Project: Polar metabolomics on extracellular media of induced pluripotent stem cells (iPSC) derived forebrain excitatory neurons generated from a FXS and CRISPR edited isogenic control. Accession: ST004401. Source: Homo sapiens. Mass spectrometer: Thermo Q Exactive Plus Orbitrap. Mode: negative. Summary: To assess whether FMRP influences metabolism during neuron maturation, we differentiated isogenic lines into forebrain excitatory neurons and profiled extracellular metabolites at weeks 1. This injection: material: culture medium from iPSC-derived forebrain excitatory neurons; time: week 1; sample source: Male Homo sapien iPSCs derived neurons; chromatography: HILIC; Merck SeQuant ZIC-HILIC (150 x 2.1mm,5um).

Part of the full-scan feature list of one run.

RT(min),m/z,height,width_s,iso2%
5.98,151.061,1.2e5,20,-
5.98,104.024,1.1e5,14,-
5.98,135.019,1.0e5,20,-
5.98,137.046,9.4e4,24,-
5.98,115.050,9.3e4,16,-
5.98,115.014,9.3e4,14,-
5.98,160.070,9.2e4,11,-
5.98,126.019,9.0e4,14,-
5.98,149.035,8.4e4,14,-
5.98,172.070,8.2e4,27,-
5.98,144.019,8.2e4,10,-
5.98,149.054,7.5e4,27,-
5.98,180.077,7.5e4,11,-
5.98,180.033,7.4e4,26,-
5.98,119.035,7.1e4,10,-
5.98,212.057,7.0e4,17,-
5.98,149.082,6.8e4,7,-
5.98,112.050,6.5e4,12,-
5.98,84.019,6.5e4,6,-
5.98,97.003,6.5e4,19,-
5.98,141.066,6.3e4,7,-
5.98,178.073,6.2e4,4,-
5.98,513.147,6.0e4,15,-
5.98,186.067,5.8e4,7,-
5.98,192.077,5.6e4,9,-
5.98,270.111,5.5e4,9,-
5.98,221.068,5.2e4,4,-
5.98,130.929,5.2e4,24,-
5.98,153.066,4.8e4,13,-
5.98,123.067,4.5e4,6,-
5.98,186.055,4.2e4,16,-
5.98,84.044,4.0e4,6,-
5.98,126.030,3.8e4,7,-
5.98,242.068,3.7e4,16,-
5.98,224.057,3.7e4,4,-
5.98,256.120,3.7e4,3,-
5.98,265.121,3.3e4,9,-
5.98,269.079,3.3e4,4,-
5.98,228.052,3.3e4,3,-
5.98,254.116,3.1e4,4,-
5.98,245.115,3.1e4,6,-
5.98,689.236,8.4e4,8,9
5.98,579.209,4.0e4,11,-
6.00,100.003,5.0e4,30,-
6.00,407.173,5.0e4,10,-
6.00,72.008,4.5e4,33,-
6.00,295.050,3.3e4,13,-
6.00,674.252,3.2e4,11,-
6.02,429.155,2.2e5,9,-
6.02,146.045,1.5e5,16,-
6.02,414.171,9.3e4,10,-
6.02,377.048,5.3e4,9,-
6.02,121.059,3.6e4,16,-
6.03,655.228,3.7e4,9,-
6.05,416.098,9.6e4,19,-
6.05,130.094,5.9e4,10,-
6.05,451.137,4.9e4,13,-
6.05,383.057,4.5e4,17,-
6.05,130.050,4.1e4,25,-
6.05,124.990,4.0e4,7,-
6.05,110.071,3.3e4,16,-
6.05,538.206,9.2e4,10,-
6.05,504.198,4.0e4,10,-
6.05,485.146,3.7e4,14,-
6.07,365.136,1.5e5,14,-
6.07,341.120,1.3e5,13,-
6.07,93.045,8.1e4,19,-
6.07,288.060,4.6e4,12,-
6.07,166.017,4.6e4,12,-
6.07,261.088,3.3e4,19,-
6.07,137.939,3.1e4,13,-
6.10,137.035,2.5e5,36,-
6.10,234.135,1.4e5,12,-
6.10,363.103,5.1e4,8,-
6.10,219.088,4.7e4,19,-
6.10,189.041,4.5e4,16,-
6.10,138.091,4.3e4,10,-
6.10,90.026,4.3e4,42,-
6.10,557.257,4.0e4,10,-
6.10,106.036,3.9e4,25,-
6.10,197.058,3.6e4,6,-
6.10,106.048,3.3e4,12,-
6.10,90.932,3.2e4,12,-
6.10,106.044,3.2e4,9,-
6.12,144.045,2.1e5,37,-
6.12,130.081,9.6e4,6,-
6.12,265.057,8.2e4,17,-
6.12,233.057,4.2e4,22,-
6.12,235.073,3.7e4,12,-
6.12,133.991,3.5e4,12,-
6.12,331.029,3.5e4,16,-
6.17,135.970,8.1e4,99,-
6.17,242.078,3.5e4,9,-
6.17,132.867,3.4e4,7,-
6.17,195.067,3.3e4,9,-
6.19,182.056,6.6e4,32,-
6.19,300.107,5.3e4,10,-
6.19,211.097,4.9e4,32,-
6.19,167.107,4.3e4,10,-
6.19,96.044,4.1e4,22,-
6.19,146.060,3.7e4,10,-
6.19,365.038,3.1e4,20,-
6.22,174.055,7.2e4,29,-
6.22,299.066,5.9e4,21,-
6.22,71.012,4.6e4,33,-
6.22,151.039,4.1e4,42,-
6.22,187.116,3.7e4,6,-
6.22,164.034,3.4e4,9,-
6.22,185.154,3.3e4,7,-
6.24,156.942,6.1e4,19,-
6.24,99.008,4.6e4,13,-
6.24,175.024,4.2e4,17,-
6.24,103.039,3.9e4,12,-
6.24,234.872,3.4e4,30,-
6.26,263.077,9.5e4,13,-
6.26,194.905,7.4e4,35,-
6.26,122.966,5.8e4,22,-
6.26,96.968,4.9e4,30,-
6.26,129.018,4.6e4,27,-
6.26,160.040,3.5e4,7,-
6.29,117.020,1.3e5,7,-
6.29,100.984,9.4e4,49,-
6.29,119.043,6.9e4,6,-
6.29,113.023,6.4e4,49,-
6.29,108.032,6.1e4,22,-
6.29,187.073,5.9e4,14,-
6.29,94.971,5.4e4,17,-
6.29,115.003,5.3e4,50,-
6.29,158.054,5.1e4,23,-
6.29,115.014,5.0e4,13,-
6.29,171.040,4.9e4,14,-
6.29,214.109,4.9e4,14,-
6.29,143.070,4.9e4,37,-
6.29,126.030,4.7e4,9,-
6.29,197.058,4.3e4,6,-
6.29,121.059,4.3e4,13,-
6.29,106.043,4.2e4,9,-
6.29,180.957,4.2e4,16,-
6.29,135.038,4.0e4,9,-
6.29,137.071,3.8e4,9,-
6.29,84.044,3.7e4,9,-
6.29,149.071,3.6e4,7,-
6.29,149.082,3.6e4,9,-
6.29,139.014,3.6e4,10,-
6.29,199.081,3.3e4,6,-
6.31,116.927,1.6e5,83,-
6.31,228.932,9.0e4,17,-
6.31,243.062,8.6e4,13,-
6.31,206.046,7.5e4,36,-
6.31,215.068,6.4e4,20,-
6.31,119.035,4.4e4,7,-
6.31,312.012,4.2e4,20,-
6.31,181.051,3.9e4,16,-
6.31,222.915,3.5e4,15,-
6.32,281.108,9.0e4,15,-
6.34,305.032,9.7e4,23,-
6.34,130.092,6.1e4,9,-
6.34,130.081,5.4e4,6,-
6.36,154.946,2.0e5,45,-
6.36,162.959,1.3e5,23,-
6.36,117.020,1.1e5,6,-
6.36,124.039,3.9e4,25,-
6.36,274.023,3.4e4,13,-
6.39,79.956,5.8e4,12,-
6.39,123.030,5.0e4,12,-
6.39,130.929,4.6e4,24,-
6.39,155.045,4.0e4,22,-
6.39,84.019,3.7e4,7,-
6.39,72.992,3.2e4,9,-
6.39,164.057,3.2e4,7,-
6.41,173.957,5.8e4,27,-
6.41,175.080,3.7e4,13,-
6.41,188.939,3.6e4,7,-
6.43,150.041,3.6e4,22,-
6.44,255.133,2.3e5,14,-
6.46,217.072,1.4e5,19,-
6.46,151.025,9.9e4,16,-
6.46,201.049,6.0e4,14,-
6.46,238.870,3.8e4,24,-
6.46,133.991,3.8e4,13,-
6.46,230.032,3.3e4,11,-
6.46,207.139,3.2e4,6,-
6.48,117.019,1.2e5,4,-
6.48,297.153,4.6e4,70,-
6.48,214.054,4.0e4,10,-
6.48,226.085,4.0e4,7,-
6.48,174.030,3.7e4,14,-
6.48,170.072,3.7e4,14,-
6.51,116.080,8.3e4,17,-
6.51,208.934,5.3e4,21,-
6.51,240.046,3.6e4,7,-
6.53,235.121,2.0e5,85,-
6.53,220.083,1.6e5,20,-
6.53,325.185,1.0e5,75,-
6.53,156.063,9.6e4,14,-
6.53,174.062,7.8e4,16,-
6.53,123.901,7.3e4,40,-
6.53,120.995,7.3e4,72,-
6.53,262.029,4.7e4,14,-
6.53,300.008,4.1e4,11,-
